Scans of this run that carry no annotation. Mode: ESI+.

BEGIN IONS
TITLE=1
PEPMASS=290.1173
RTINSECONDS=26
109.043 3
113.109 4
125.016 5
129.014 3
141.012 51
142.017 4
143.028 3
157.009 4
185.001 4
185.066 13
200.085 100
201.090 15
230.142 3
END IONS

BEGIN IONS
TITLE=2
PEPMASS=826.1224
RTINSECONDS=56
188.072 22
189.075 4
205.098 14
622.029 100
623.032 14
END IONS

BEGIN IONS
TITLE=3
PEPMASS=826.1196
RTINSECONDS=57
188.072 25
189.075 4
205.098 15
622.029 100
623.030 12
END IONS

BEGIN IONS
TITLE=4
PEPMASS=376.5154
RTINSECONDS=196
172.089 15
200.085 11
216.084 6
243.089 100
244.092 9
359.129 5
END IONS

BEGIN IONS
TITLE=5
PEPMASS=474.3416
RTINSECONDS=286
83.088 5
121.105 5
135.122 5
144.103 7
149.134 19
159.116 6
177.125 6
195.140 7
474.343 100
END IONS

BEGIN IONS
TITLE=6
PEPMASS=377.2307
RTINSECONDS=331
359.214 4
375.214 24
377.230 100
END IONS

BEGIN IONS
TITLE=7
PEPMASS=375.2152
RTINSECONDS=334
357.207 5
375.215 100
END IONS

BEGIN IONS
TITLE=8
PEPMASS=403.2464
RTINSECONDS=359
401.240 3
403.246 100
END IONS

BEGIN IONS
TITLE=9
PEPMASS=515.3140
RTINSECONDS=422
86.099 4
104.108 28
146.983 17
313.274 21
459.249 100
460.253 15
END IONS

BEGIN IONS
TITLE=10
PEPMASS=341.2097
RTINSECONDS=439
105.034 24
163.076 20
341.209 100
END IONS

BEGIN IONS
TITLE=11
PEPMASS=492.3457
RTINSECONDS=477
155.011 12
184.069 6
320.332 100
321.337 22
322.342 5
338.338 13
339.348 5
355.329 5
418.309 7
474.333 5
492.347 11
END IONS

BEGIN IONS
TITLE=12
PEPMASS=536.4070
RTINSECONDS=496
124.089 10
132.102 10
167.055 11
194.119 11
195.086 9
223.063 18
297.084 19
311.255 9
331.263 16
354.318 10
355.281 14
371.100 20
371.256 17
383.331 11
399.313 11
445.120 11
463.130 39
464.129 17
465.127 13
475.298 100
476.300 38
480.157 10
485.113 60
486.113 23
487.110 20
497.280 33
510.352 13
519.263 12
END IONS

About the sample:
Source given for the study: food metagenome
Acquired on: maXis
Preparation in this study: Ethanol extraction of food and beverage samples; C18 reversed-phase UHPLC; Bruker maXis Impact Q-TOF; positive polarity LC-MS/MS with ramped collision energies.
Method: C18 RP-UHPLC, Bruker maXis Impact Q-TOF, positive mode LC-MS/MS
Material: food and beverage
Extract: ethanol
Project: Global Foodomics dataset 3500
MassIVE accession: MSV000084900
